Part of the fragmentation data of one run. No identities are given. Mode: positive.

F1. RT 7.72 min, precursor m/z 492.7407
mass = [119.0845,89.0589,439.2004,71.0849,81.0689,95.0846,69.0691,383.1385,71.0487,67.0534,85.1003,283.2618,197.0789,62.9280,87.0433,77.0378,83.0845,70.0644,91.0539,133.0850,109.1001,73.0278,440.2029,79.0535,97.0997,64.9263,93.0694,60.0443,88.0750,311.2921,60.0799,121.1001,120.0876,327.0757,107.0841,109.0275]
RelativeIntensity = [1.00,0.94,0.84,0.46,0.43,0.40,0.36,0.34,0.31,0.31,0.28,0.28,0.28,0.27,0.25,0.24,0.23,0.22,0.22,0.22,0.21,0.19,0.18,0.18,0.17,0.17,0.15,0.15,0.14,0.14,0.14,0.13,0.13,0.12,0.12,0.12]

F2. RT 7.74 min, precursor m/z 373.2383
mass = [89.0590,119.0843,71.0849,69.0693,81.0693,62.9284,67.0535,95.0845,85.1005,283.2620,83.0845,70.0647,91.0532,71.0487,73.0278,133.0869,77.0374,87.0434,88.0750,60.0442,109.1000,79.0532,93.0688,197.0796,107.0843,64.9267,311.2932,97.0999,73.0642,105.0684,60.0801,123.1160,121.0988,97.0645,309.2774,65.0383]
RelativeIntensity = [1.00,0.71,0.39,0.35,0.35,0.33,0.31,0.28,0.27,0.25,0.23,0.23,0.23,0.22,0.22,0.21,0.21,0.18,0.17,0.16,0.16,0.16,0.15,0.14,0.14,0.13,0.12,0.12,0.11,0.11,0.11,0.11,0.11,0.10,0.09,0.09]

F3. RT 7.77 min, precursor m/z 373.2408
mass = [89.0588,119.0843,71.0852,69.0693,283.2608,67.0535,95.0842,62.9283,81.0687,83.0844,70.0650,71.0484,85.1001,87.0432,91.0534,73.0276,133.0856,88.0746,77.0380,97.1000,311.2928,93.0692,79.0530,109.0994,123.0788,60.0437,107.0840,309.2769,64.9264,105.0685,60.0807,133.0984,73.0636,73.0453,121.1003,101.0600]
RelativeIntensity = [1.00,0.63,0.50,0.40,0.36,0.34,0.32,0.30,0.29,0.25,0.25,0.24,0.23,0.23,0.22,0.21,0.21,0.19,0.19,0.18,0.17,0.16,0.16,0.16,0.15,0.14,0.14,0.14,0.14,0.13,0.12,0.12,0.11,0.11,0.11,0.10]

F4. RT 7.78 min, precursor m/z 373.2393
mass = [89.0590,119.0839,71.0850,62.9283,69.0687,95.0842,81.0691,283.2614,87.0434,67.0535,91.0534,77.0373,73.0276,83.0850,85.1005,133.0856,88.0750,71.0484,109.1001,79.0535,70.0654,311.2924,93.0687,97.0998,60.0448,65.0380,105.0694,64.9266,60.0800,309.2771,97.0659,101.0596,123.0793,73.0455,113.0584,121.0996]
RelativeIntensity = [1.00,0.57,0.47,0.39,0.33,0.32,0.32,0.30,0.27,0.26,0.26,0.25,0.23,0.23,0.22,0.22,0.20,0.20,0.19,0.17,0.16,0.15,0.15,0.14,0.13,0.13,0.13,0.13,0.13,0.12,0.12,0.11,0.10,0.10,0.10,0.09]

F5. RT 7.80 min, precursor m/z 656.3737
mass = [495.2632,439.2015,89.0590,71.0849,383.1387,119.0844,62.9284,496.2668,69.0692,81.0690,95.0848,70.0644,85.1006,67.0535,283.2614,71.0487,87.0435,440.2035,83.0850,77.0376,133.0872,109.1000,93.0694,73.0275,79.0534,73.0462,64.9263,88.0746,91.0537,60.0448,97.0999,551.3239,60.0800,311.2923,123.0799,309.2764]
RelativeIntensity = [1.00,0.93,0.89,0.40,0.40,0.33,0.32,0.32,0.31,0.30,0.30,0.25,0.24,0.24,0.24,0.23,0.23,0.20,0.19,0.19,0.19,0.18,0.17,0.16,0.15,0.14,0.13,0.13,0.13,0.12,0.12,0.12,0.12,0.11,0.11,0.11]

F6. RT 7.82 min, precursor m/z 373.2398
mass = [89.0591,71.0846,119.0845,62.9281,95.0846,69.0693,283.2616,67.0531,81.0694,83.0847,77.0377,109.1002,91.0532,71.0485,133.0858,87.0433,70.0644,85.1005,97.1000,64.9262,73.0451,79.0530,93.0685,88.0755,107.0840,60.0803,73.0277,121.0998,311.2917,309.2754,60.0446,105.0688,101.0603,123.0794,327.0765,73.0640]
RelativeIntensity = [1.00,0.46,0.34,0.32,0.32,0.31,0.31,0.30,0.29,0.27,0.24,0.23,0.22,0.21,0.20,0.20,0.18,0.17,0.17,0.16,0.15,0.14,0.14,0.14,0.13,0.12,0.12,0.12,0.11,0.10,0.10,0.10,0.10,0.10,0.09,0.09]

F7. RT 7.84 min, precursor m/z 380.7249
mass = [89.0588,71.0849,95.0846,81.0693,67.0537,69.0689,62.9281,87.0429,283.2621,119.0842,83.0843,70.0651,71.0478,91.0536,77.0375,79.0533,73.0278,109.0996,88.0751,97.1001,133.0844,85.1002,97.0647,311.2924,60.0804,123.0800,64.9263,105.0687,121.0993,309.2773,327.0746,93.0686,107.0844,282.2774,60.0440,73.0459]
RelativeIntensity = [1.00,0.39,0.38,0.30,0.30,0.29,0.28,0.25,0.25,0.25,0.23,0.22,0.20,0.18,0.18,0.17,0.17,0.17,0.16,0.16,0.15,0.15,0.11,0.10,0.10,0.10,0.10,0.10,0.10,0.09,0.09,0.09,0.09,0.09,0.09,0.09]

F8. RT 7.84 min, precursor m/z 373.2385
mass = [89.0588,71.0846,95.0845,69.0690,81.0687,62.9282,283.2613,119.0841,67.0533,83.0848,109.0995,70.0647,133.0855,71.0487,91.0534,85.1006,87.0434,73.0278,77.0376,97.0997,311.2918,88.0748,93.0690,64.9267,101.0603,107.0846,121.1000,60.0801,79.0538,60.0448,123.0793,309.2772,73.0638,327.0760,105.0686,74.0954]
RelativeIntensity = [1.00,0.42,0.39,0.37,0.33,0.30,0.29,0.26,0.26,0.24,0.23,0.22,0.21,0.21,0.20,0.20,0.20,0.19,0.16,0.14,0.13,0.13,0.12,0.11,0.11,0.11,0.11,0.10,0.10,0.10,0.10,0.10,0.10,0.09,0.09,0.09]

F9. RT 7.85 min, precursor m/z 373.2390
mass = [89.0589,71.0851,62.9284,67.0534,81.0693,69.0694,95.0847,283.2619,119.0847,85.1005,83.0847,70.0646,73.0280,79.0533,87.0433,77.0379,109.1003,71.0483,311.2934,133.0861,107.0841,91.0530,88.0749,73.0641,60.0805,64.9265,97.0649,101.0596,93.0691,72.0820,97.1005,60.0439,184.0734,282.2770,309.2757,327.0766]
RelativeIntensity = [1.00,0.45,0.37,0.33,0.32,0.31,0.31,0.27,0.26,0.26,0.24,0.24,0.23,0.21,0.21,0.18,0.17,0.17,0.17,0.17,0.16,0.15,0.13,0.12,0.11,0.11,0.11,0.11,0.11,0.11,0.10,0.10,0.09,0.09,0.09,0.09]

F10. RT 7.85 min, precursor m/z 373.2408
mass = [89.0589,71.0848,81.0690,62.9283,67.0537,95.0844,119.0846,69.0690,85.1003,283.2613,83.0849,87.0432,71.0486,133.0844,91.0533,79.0535,70.0649,77.0376,109.0999,311.2935,60.0802,93.0691,73.0276,88.0750,64.9261,97.0998,309.2760,121.1002,107.0852,60.0437,72.0808,105.0684,133.0971,184.0720,135.1143,73.0644]
RelativeIntensity = [1.00,0.49,0.39,0.38,0.33,0.31,0.30,0.30,0.29,0.29,0.26,0.25,0.23,0.21,0.20,0.20,0.19,0.19,0.18,0.18,0.18,0.17,0.16,0.16,0.15,0.15,0.14,0.14,0.14,0.13,0.13,0.12,0.12,0.11,0.11,0.10]

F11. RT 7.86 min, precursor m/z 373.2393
mass = [89.0587,71.0851,81.0694,62.9284,95.0846,69.0694,283.2619,67.0537,83.0849,119.0841,70.0643,77.0379,91.0537,73.0281,109.0997,85.1000,71.0486,87.0432,133.0855,79.0531,60.0801,121.0997,97.1005,60.0449,64.9264,327.0752,88.0746,93.0685,73.0637,123.0794,97.0653,65.0382,311.2942,309.2770,107.0846,123.1160]
RelativeIntensity = [1.00,0.51,0.35,0.35,0.34,0.34,0.29,0.28,0.26,0.26,0.24,0.23,0.21,0.20,0.20,0.19,0.19,0.19,0.18,0.17,0.15,0.15,0.14,0.13,0.12,0.12,0.12,0.11,0.11,0.11,0.10,0.10,0.10,0.09,0.09,0.09]

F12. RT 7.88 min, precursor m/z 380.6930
mass = [89.0513,71.0789,69.0635,62.9227,67.0476,81.0624,95.0762,283.2368,85.0930,133.0743,83.0774,73.0215,109.0908,70.0588,87.0354,91.0456,77.0311,119.0742,64.9213,71.0427,79.0469,60.0400,73.0576,93.0612,311.2660,97.0919,60.0754,88.0671,97.0562,309.2507,121.0889,107.0757,105.0596,101.0511,282.2540,184.0558]
RelativeIntensity = [1.00,0.55,0.42,0.41,0.37,0.37,0.35,0.34,0.28,0.28,0.26,0.24,0.23,0.22,0.22,0.21,0.20,0.20,0.19,0.18,0.18,0.17,0.16,0.16,0.16,0.15,0.13,0.13,0.13,0.12,0.12,0.12,0.11,0.11,0.11,0.11]

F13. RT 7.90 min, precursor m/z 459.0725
mass = [439.1609,89.0509,383.1033,71.0783,95.0757,67.0474,81.0616,69.0625,62.9226,283.2365,70.0584,83.0771,440.1646,73.0207,87.0353,109.0898,79.0459,133.0719,60.0385,85.0925,77.0305,93.0604,64.9203,91.0450,97.0905,71.0415,119.0733,73.0575,311.2632,309.2477,60.0737,88.0672,123.0682,105.0588,384.1067,72.0739]
RelativeIntensity = [1.00,0.91,0.46,0.39,0.32,0.31,0.29,0.29,0.27,0.25,0.23,0.22,0.22,0.21,0.20,0.20,0.19,0.18,0.18,0.17,0.16,0.16,0.16,0.16,0.15,0.15,0.14,0.14,0.13,0.12,0.11,0.11,0.10,0.10,0.09,0.09]

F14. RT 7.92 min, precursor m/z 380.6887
mass = [89.0502,71.0778,62.9219,67.0469,95.0751,69.0621,81.0606,283.2337,87.0340,85.0919,83.0762,109.0888,71.0411,70.0573,77.0299,91.0440,133.0718,311.2610,73.0573,79.0459,73.0199,64.9199,93.0593,119.0719,97.0904,105.0581,107.0738,327.0427,60.0743,88.0663,309.2461,135.1025,60.0375,121.0882,282.2496,123.1039]
RelativeIntensity = [1.00,0.52,0.35,0.34,0.34,0.33,0.30,0.28,0.25,0.24,0.24,0.22,0.20,0.20,0.19,0.19,0.19,0.18,0.18,0.16,0.15,0.14,0.14,0.14,0.13,0.13,0.13,0.12,0.12,0.12,0.11,0.10,0.09,0.09,0.09,0.09]

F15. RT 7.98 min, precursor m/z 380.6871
mass = [89.0503,71.0777,67.0472,62.9220,69.0623,81.0610,95.0749,283.2342,83.0764,133.0721,77.0300,71.0413,70.0578,91.0447,109.0894,73.0209,85.0918,87.0349,93.0596,311.2631,107.0736,88.0664,105.0583,64.9206,97.0904,184.0528,327.0447,73.0562,60.0386,309.2454,79.0452,60.0742,65.0311,119.0722,123.0676,282.2501]
RelativeIntensity = [1.00,0.55,0.42,0.37,0.37,0.33,0.30,0.27,0.25,0.24,0.24,0.23,0.22,0.22,0.21,0.21,0.20,0.18,0.17,0.17,0.15,0.15,0.14,0.14,0.14,0.13,0.13,0.13,0.13,0.12,0.12,0.12,0.12,0.11,0.11,0.11]

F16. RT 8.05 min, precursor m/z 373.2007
mass = [73.0389,89.0501,266.9710,207.0106,71.0776,62.9219,67.0467,69.0624,281.0204,81.0611,95.0752,71.0412,83.0765,133.0720,283.2336,70.0578,87.0344,85.0915,60.0382,91.0439,79.0456,147.0501,109.0894,311.2620,77.0308,93.0597,64.9199,327.0438,107.0735,223.0396,97.0902,267.9714,74.0403,121.0880,88.0660,123.0679]
RelativeIntensity = [1.00,0.37,0.18,0.16,0.16,0.14,0.14,0.14,0.14,0.13,0.11,0.10,0.10,0.10,0.09,0.09,0.09,0.09,0.08,0.08,0.08,0.08,0.07,0.07,0.07,0.07,0.07,0.07,0.07,0.06,0.06,0.06,0.05,0.05,0.05,0.05]

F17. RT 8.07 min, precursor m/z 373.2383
mass = [73.0459,89.0589,71.0851,67.0536,69.0696,60.0438,95.0843,62.9281,81.0691,87.0433,283.2617,133.0849,83.0848,70.0644,207.0310,71.0489,77.0378,281.0492,85.1005,266.9974,73.0274,91.0535,311.2924,88.0747,109.1000,64.9267,60.0801,184.0716,79.0538,93.0683,107.0848,97.1002,309.2773,223.0616,123.1162,121.0991]
RelativeIntensity = [1.00,0.61,0.29,0.29,0.25,0.25,0.24,0.22,0.22,0.20,0.19,0.17,0.17,0.17,0.16,0.15,0.15,0.15,0.15,0.15,0.14,0.13,0.13,0.12,0.12,0.11,0.10,0.09,0.09,0.09,0.08,0.08,0.08,0.08,0.08,0.07]

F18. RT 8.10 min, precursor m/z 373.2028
mass = [89.0500,60.0381,62.9221,71.0779,81.0609,67.0470,95.0751,69.0627,83.0763,283.2337,71.0413,70.0575,77.0302,85.0920,133.0727,311.2624,73.0387,73.0206,109.0888,91.0441,64.9200,87.0346,79.0457,121.0873,88.0663,97.0906,119.0721,60.0745,93.0594,123.1027,65.0315,107.0730,327.0445,97.0547,184.0538,309.2471]
RelativeIntensity = [1.00,0.63,0.55,0.46,0.43,0.41,0.39,0.37,0.32,0.29,0.28,0.27,0.27,0.27,0.27,0.25,0.24,0.23,0.22,0.22,0.21,0.21,0.20,0.18,0.17,0.16,0.16,0.16,0.13,0.13,0.13,0.13,0.13,0.13,0.13,0.12]

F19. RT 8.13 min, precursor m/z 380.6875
mass = [89.0501,62.9219,71.0776,69.0621,60.0377,95.0752,81.0607,83.0761,67.0468,70.0575,77.0302,85.0916,283.2330,91.0446,109.0892,133.0718,87.0348,73.0200,311.2608,64.9203,71.0416,79.0454,93.0592,309.2455,60.0741,88.0661,121.0877,73.0388,97.0909,327.0437,105.0590,133.0854,101.0479,282.2483,184.0532,107.0735]
RelativeIntensity = [1.00,0.42,0.41,0.39,0.37,0.36,0.34,0.33,0.33,0.33,0.27,0.26,0.25,0.25,0.23,0.23,0.22,0.21,0.21,0.20,0.19,0.19,0.16,0.15,0.15,0.14,0.13,0.13,0.13,0.13,0.13,0.11,0.11,0.11,0.11,0.11]

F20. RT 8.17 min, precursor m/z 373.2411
mass = [89.0589,95.0843,71.0849,67.0536,62.9283,69.0692,70.0646,81.0690,109.0996,283.2625,71.0482,73.0277,60.0443,77.0380,85.1000,91.0531,87.0432,83.0850,133.0855,311.2927,93.0690,64.9262,88.0750,97.1002,79.0537,309.2768,327.0751,65.0377,107.0844,73.0642,282.2786,123.0794,97.0643,60.0798,121.1007,184.0717]
RelativeIntensity = [1.00,0.36,0.33,0.32,0.31,0.31,0.26,0.25,0.24,0.21,0.20,0.20,0.20,0.19,0.19,0.19,0.18,0.18,0.16,0.16,0.16,0.15,0.14,0.13,0.13,0.12,0.11,0.11,0.10,0.10,0.09,0.09,0.09,0.08,0.08,0.07]

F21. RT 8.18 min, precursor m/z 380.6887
mass = [89.0499,71.0779,69.0626,67.0467,95.0757,62.9222,81.0608,109.0884,283.2345,87.0343,70.0574,77.0299,79.0456,85.0919,133.0721,91.0441,83.0765,311.2627,73.0202,97.0899,93.0598,71.0413,64.9196,60.0745,88.0661,309.2465,107.0737,60.0380,327.0437,72.0736,121.0877,184.0543,73.0566,135.1013,101.0478,80.0420]
RelativeIntensity = [1.00,0.59,0.54,0.48,0.46,0.44,0.34,0.32,0.31,0.29,0.28,0.26,0.26,0.26,0.25,0.25,0.24,0.23,0.22,0.22,0.22,0.20,0.19,0.17,0.17,0.16,0.15,0.15,0.14,0.14,0.14,0.13,0.12,0.12,0.12,0.12]

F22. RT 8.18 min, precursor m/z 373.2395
mass = [89.0589,62.9281,71.0845,95.0844,81.0690,67.0537,69.0691,283.2625,83.0845,77.0378,85.1005,91.0531,109.1008,133.0855,70.0649,311.2921,71.0485,73.0275,87.0428,93.0686,60.0441,79.0537,64.9264,123.0792,327.0757,60.0802,107.0840,88.0740,97.1006,105.0686,184.0710,282.2788,99.0429,121.0988,309.2763,87.0907]
RelativeIntensity = [1.00,0.41,0.39,0.39,0.37,0.33,0.32,0.27,0.26,0.24,0.24,0.23,0.23,0.23,0.23,0.23,0.22,0.21,0.19,0.19,0.18,0.17,0.17,0.15,0.14,0.14,0.13,0.13,0.13,0.12,0.12,0.11,0.11,0.11,0.10,0.10]

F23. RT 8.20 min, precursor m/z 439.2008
mass = [323.1535,107.0806,57.0667,323.2383]
RelativeIntensity = [1.00,0.25,0.17,0.04]

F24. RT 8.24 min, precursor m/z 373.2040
mass = [89.0510,81.0615,62.9224,71.0783,69.0632,67.0472,95.0755,133.0738,71.0422,70.0583,283.2356,77.0308,83.0770,87.0357,85.0925,73.0215,79.0465,109.0899,91.0453,311.2632,88.0669,64.9206,60.0751,60.0385,107.0744,93.0600,97.0914,309.2483,123.0685,73.0394,327.0461,101.0497,184.0556,121.0888,282.2519,85.0569]
RelativeIntensity = [1.00,0.52,0.52,0.46,0.45,0.35,0.35,0.33,0.32,0.30,0.30,0.29,0.28,0.28,0.26,0.24,0.23,0.23,0.22,0.22,0.20,0.18,0.18,0.18,0.17,0.17,0.15,0.15,0.14,0.13,0.12,0.12,0.12,0.11,0.11,0.09]

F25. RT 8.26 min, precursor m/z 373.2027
mass = [89.0503,71.0781,69.0622,62.9222,81.0610,95.0756,67.0468,70.0583,83.0769,77.0305,283.2347,85.0918,91.0446,109.0900,87.0352,73.0208,79.0456,311.2622,71.0416,88.0663,64.9200,133.0722,107.0734,93.0599,60.0387,121.0881,123.0680,65.0313,60.0743,327.0442,119.0726,97.0555,282.2511,309.2475,105.0581,101.0508]
RelativeIntensity = [1.00,0.47,0.42,0.39,0.36,0.32,0.31,0.30,0.29,0.29,0.27,0.27,0.26,0.26,0.23,0.22,0.21,0.21,0.20,0.20,0.19,0.19,0.17,0.17,0.14,0.13,0.13,0.13,0.13,0.12,0.12,0.12,0.12,0.12,0.11,0.11]

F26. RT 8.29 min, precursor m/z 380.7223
mass = [89.0591,71.0847,62.9282,69.0695,81.0694,87.0431,83.0848,95.0847,67.0534,283.2617,71.0489,77.0378,70.0652,85.1005,109.0998,133.0858,79.0538,91.0532,73.0274,93.0691,64.9263,311.2925,97.1005,88.0745,105.0691,309.2761,107.0845,121.0999,60.0804,60.0442,85.0642,123.0788,119.0838,327.0756,282.2769,184.0717]
RelativeIntensity = [1.00,0.50,0.41,0.37,0.37,0.34,0.34,0.33,0.32,0.29,0.28,0.28,0.27,0.25,0.23,0.21,0.21,0.21,0.20,0.19,0.19,0.18,0.17,0.15,0.13,0.13,0.13,0.13,0.13,0.12,0.11,0.11,0.11,0.10,0.10,0.09]

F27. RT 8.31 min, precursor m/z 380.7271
mass = [89.0591,62.9283,71.0848,69.0692,95.0842,67.0531,81.0691,283.2617,83.0850,109.1003,91.0531,71.0485,85.1006,87.0433,311.2922,70.0644,77.0379,79.0537,133.0856,73.0275,64.9263,97.0999,105.0687,309.2776,88.0748,107.0846,184.0723,93.0691,123.1156,65.0374,121.0992,123.0791,60.0457,97.0642,72.0814,60.0807]
RelativeIntensity = [1.00,0.43,0.42,0.38,0.35,0.33,0.32,0.28,0.28,0.25,0.24,0.23,0.23,0.23,0.22,0.22,0.22,0.21,0.20,0.19,0.18,0.16,0.15,0.14,0.13,0.12,0.12,0.11,0.11,0.11,0.11,0.11,0.11,0.10,0.10,0.10]

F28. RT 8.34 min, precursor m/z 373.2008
mass = [89.0504,71.0777,62.9221,69.0625,95.0749,67.0469,81.0613,83.0764,283.2338,70.0577,71.0413,109.0891,87.0345,85.0920,91.0442,77.0303,73.0208,133.0716,311.2626,64.9200,88.0661,97.0909,79.0452,93.0592,121.0870,60.0378,97.0547,107.0743,133.0826,73.0561,309.2463,60.0741,123.0664,184.0535,101.0496,65.0313]
RelativeIntensity = [1.00,0.58,0.52,0.45,0.43,0.43,0.36,0.33,0.31,0.30,0.30,0.29,0.28,0.27,0.27,0.26,0.25,0.23,0.23,0.22,0.21,0.20,0.20,0.19,0.17,0.16,0.16,0.16,0.15,0.14,0.14,0.14,0.13,0.12,0.12,0.10]

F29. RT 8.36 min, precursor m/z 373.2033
mass = [89.0506,71.0781,62.9221,69.0624,67.0471,70.0583,95.0758,283.2345,83.0769,81.0612,311.2627,71.0413,73.0207,87.0348,133.0726,64.9199,91.0442,77.0302,85.0926,109.0899,97.0557,79.0460,97.0902,88.0658,60.0743,85.0564,121.0881,105.0584,93.0595,123.0678,60.0377,107.0746,119.0736,184.0534,73.0575,83.0402]
RelativeIntensity = [1.00,0.47,0.47,0.42,0.34,0.32,0.31,0.27,0.26,0.26,0.26,0.26,0.24,0.23,0.22,0.22,0.21,0.21,0.20,0.20,0.17,0.16,0.16,0.14,0.14,0.13,0.12,0.12,0.12,0.12,0.11,0.11,0.11,0.10,0.10,0.09]

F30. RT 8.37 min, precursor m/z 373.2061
mass = [89.0511,71.0782,62.9227,69.0632,67.0474,81.0616,95.0759,71.0426,283.2356,311.2646,85.0923,133.0747,83.0771,109.0897,91.0454,77.0310,97.0909,70.0581,87.0359,64.9211,73.0215,121.0890,79.0460,60.0382,88.0670,93.0605,123.0677,101.0490,97.0550,309.2485,107.0748,72.0739,60.0747,73.0584,105.0590,184.0559]
RelativeIntensity = [1.00,0.45,0.36,0.35,0.33,0.31,0.28,0.26,0.24,0.24,0.23,0.22,0.21,0.20,0.20,0.20,0.20,0.20,0.20,0.19,0.18,0.15,0.15,0.13,0.12,0.11,0.11,0.11,0.10,0.10,0.10,0.10,0.10,0.09,0.09,0.09]

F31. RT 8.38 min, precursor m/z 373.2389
mass = [89.0592,71.0846,81.0689,62.9282,67.0532,69.0691,95.0844,83.0844,283.2615,311.2915,109.0998,73.0279,77.0378,87.0434,71.0485,70.0644,133.0856,91.0532,107.0841,60.0448,64.9259,85.1001,93.0680,309.2754,97.1003,79.0534,121.0991,60.0803,123.1161,123.0802,88.0751,184.0718,90.9759,101.0599,284.2631,111.0437]
RelativeIntensity = [1.00,0.40,0.36,0.34,0.33,0.33,0.31,0.28,0.25,0.23,0.23,0.22,0.20,0.20,0.20,0.19,0.19,0.16,0.16,0.15,0.15,0.14,0.13,0.13,0.13,0.12,0.12,0.12,0.11,0.11,0.11,0.11,0.10,0.09,0.08,0.08]

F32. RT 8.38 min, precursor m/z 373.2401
mass = [89.0588,71.0848,67.0535,62.9283,69.0693,81.0689,70.0648,95.0845,283.2602,73.0278,87.0435,71.0484,311.2917,109.1001,79.0536,85.1002,91.0531,83.0843,64.9265,133.0849,97.1006,121.0995,93.0691,77.0369,107.0836,60.0801,60.0441,88.0749,97.0646,72.0804,309.2773,123.0800,123.1149,105.0690,119.0842,65.0379]
RelativeIntensity = [1.00,0.57,0.49,0.43,0.40,0.39,0.35,0.33,0.30,0.29,0.29,0.29,0.28,0.25,0.25,0.24,0.23,0.23,0.23,0.21,0.20,0.20,0.20,0.18,0.18,0.16,0.16,0.16,0.15,0.14,0.14,0.14,0.12,0.12,0.11,0.11]

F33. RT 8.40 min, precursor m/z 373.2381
mass = [89.0588,95.0845,71.0845,62.9282,81.0692,67.0538,69.0690,109.0999,283.2609,70.0641,311.2928,85.1007,83.0848,87.0433,133.0844,71.0485,64.9260,73.0274,79.0534,60.0448,107.0844,91.0537,77.0376,309.2762,93.0689,121.0995,105.0686,123.1156,60.0802,73.0636,97.0997,123.0803,88.0750,133.0989,97.0643,83.0478]
RelativeIntensity = [1.00,0.53,0.53,0.49,0.40,0.40,0.37,0.32,0.30,0.27,0.25,0.25,0.24,0.24,0.24,0.24,0.21,0.21,0.21,0.19,0.19,0.18,0.18,0.16,0.15,0.15,0.14,0.14,0.13,0.13,0.13,0.13,0.13,0.11,0.11,0.11]

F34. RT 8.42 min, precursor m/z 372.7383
mass = [89.0590,71.0848,67.0536,95.0847,81.0693,69.0691,62.9283,83.0850,79.0535,71.0484,283.2615,311.2929,91.0536,77.0378,70.0649,109.1003,85.1006,133.0854,87.0437,73.0276,93.0685,64.9263,60.0798,60.0446,107.0844,65.0378,123.0795,105.0684,309.2759,88.0748,97.1000,121.0997,97.0642,72.0819,123.1146,119.0843]
RelativeIntensity = [1.00,0.55,0.48,0.47,0.46,0.44,0.44,0.33,0.30,0.29,0.29,0.29,0.27,0.27,0.26,0.25,0.24,0.23,0.23,0.22,0.21,0.20,0.16,0.16,0.15,0.15,0.15,0.14,0.14,0.14,0.13,0.13,0.13,0.12,0.12,0.11]

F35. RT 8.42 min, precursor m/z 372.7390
mass = [89.0590,71.0848,95.0845,67.0535,62.9280,81.0688,69.0689,87.0428,109.0994,91.0535,283.2608,71.0481,83.0845,77.0381,73.0274,133.0850,70.0647,311.2920,79.0535,85.1003,93.0692,88.0749,64.9267,97.1005,60.0446,309.2764,107.0843,121.0987,73.0633,135.1154,282.2782,97.0650,119.0841,123.0785,60.0801,101.0588]
RelativeIntensity = [1.00,0.54,0.48,0.43,0.42,0.36,0.34,0.32,0.32,0.30,0.29,0.27,0.26,0.24,0.23,0.23,0.23,0.22,0.22,0.22,0.21,0.20,0.19,0.17,0.15,0.14,0.14,0.13,0.12,0.12,0.12,0.11,0.11,0.11,0.10,0.10]

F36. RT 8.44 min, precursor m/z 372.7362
mass = [89.0587,67.0536,81.0690,71.0848,69.0690,62.9282,109.1003,95.0850,283.2619,91.0528,87.0434,83.0848,85.1006,70.0648,77.0379,133.0867,64.9262,79.0537,311.2922,71.0486,107.0841,93.0690,73.0274,97.1002,60.0435,60.0802,119.0839,101.0590,309.2765,97.0638,121.0998,123.0799,105.0689,184.0719,88.0746,73.0642]
RelativeIntensity = [1.00,0.42,0.41,0.41,0.41,0.41,0.34,0.33,0.31,0.29,0.28,0.26,0.26,0.25,0.25,0.23,0.23,0.22,0.21,0.21,0.18,0.18,0.18,0.17,0.17,0.16,0.15,0.14,0.14,0.14,0.14,0.14,0.12,0.11,0.10,0.10]

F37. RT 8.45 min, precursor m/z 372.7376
mass = [89.0587,95.0846,71.0848,67.0536,69.0692,62.9285,81.0691,283.2615,83.0841,109.0997,93.0690,71.0487,87.0434,133.0856,79.0537,91.0535,85.1000,77.0381,73.0278,88.0744,311.2920,70.0651,107.0836,123.0797,121.0999,64.9266,309.2764,101.0593,105.0687,97.1001,60.0802,60.0436,119.0842,65.0380,97.0646,184.0722]
RelativeIntensity = [1.00,0.51,0.51,0.46,0.44,0.43,0.40,0.33,0.30,0.28,0.26,0.26,0.26,0.25,0.25,0.25,0.23,0.22,0.22,0.22,0.21,0.20,0.18,0.18,0.17,0.17,0.16,0.15,0.15,0.14,0.14,0.13,0.12,0.12,0.12,0.11]

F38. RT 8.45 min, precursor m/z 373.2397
mass = [89.0587,71.0848,67.0534,95.0843,69.0692,62.9281,81.0684,109.1003,83.0845,283.2621,87.0429,71.0481,91.0535,73.0278,77.0378,93.0681,311.2926,64.9259,133.0849,79.0536,97.1002,70.0647,85.0999,97.0636,107.0842,123.0785,133.0969,309.2777,65.0379,60.0446,73.0643,135.1156,101.0585,88.0758,184.0712,121.0999]
RelativeIntensity = [1.00,0.62,0.54,0.48,0.45,0.41,0.39,0.37,0.31,0.30,0.30,0.29,0.25,0.24,0.24,0.24,0.23,0.21,0.20,0.19,0.18,0.17,0.17,0.16,0.16,0.15,0.14,0.14,0.13,0.13,0.13,0.11,0.11,0.11,0.11,0.10]

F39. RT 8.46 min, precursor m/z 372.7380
mass = [89.0588,71.0849,67.0534,95.0846,62.9286,69.0693,81.0695,83.0851,109.0999,283.2622,77.0378,87.0432,85.1005,70.0651,71.0486,133.0861,311.2925,79.0533,91.0529,73.0276,93.0688,64.9260,119.0844,97.1001,97.0643,107.0843,123.0790,121.0999,105.0690,88.0749,60.0442,309.2766,73.0641,65.0370,101.0594,135.1165]
RelativeIntensity = [1.00,0.53,0.44,0.44,0.42,0.42,0.40,0.36,0.29,0.27,0.26,0.26,0.24,0.24,0.24,0.23,0.22,0.22,0.21,0.19,0.19,0.17,0.17,0.17,0.16,0.16,0.16,0.15,0.14,0.13,0.12,0.11,0.11,0.11,0.10,0.10]

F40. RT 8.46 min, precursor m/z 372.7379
mass = [89.0590,71.0849,67.0535,95.0845,69.0690,81.0691,62.9283,283.2613,91.0534,109.0998,87.0435,85.1000,71.0484,83.0849,79.0534,311.2924,93.0689,77.0378,133.0864,121.0992,97.0996,73.0273,70.0645,64.9263,60.0445,123.0787,107.0847,119.0846,309.2777,88.0746,97.0649,282.2770,60.0798,184.0726,105.0688,101.0596]
RelativeIntensity = [1.00,0.54,0.51,0.44,0.41,0.39,0.39,0.37,0.31,0.31,0.28,0.26,0.25,0.25,0.25,0.24,0.22,0.21,0.20,0.19,0.19,0.19,0.18,0.17,0.17,0.16,0.15,0.15,0.13,0.13,0.11,0.11,0.11,0.11,0.11,0.10]

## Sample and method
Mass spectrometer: 6540 Q-TOF LC/MS
Preparation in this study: Purified toxin standards analysed by reverse-phase LC-MS/MS on an Agilent 6540 Q-TOF.
Material: gambierone
Run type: standard
Dataset: MetaboLights MTBLS599 - GNPS Marine toxins spectral database for dereplication purpose
Tags: GNPS Metabolomics MetaboLights
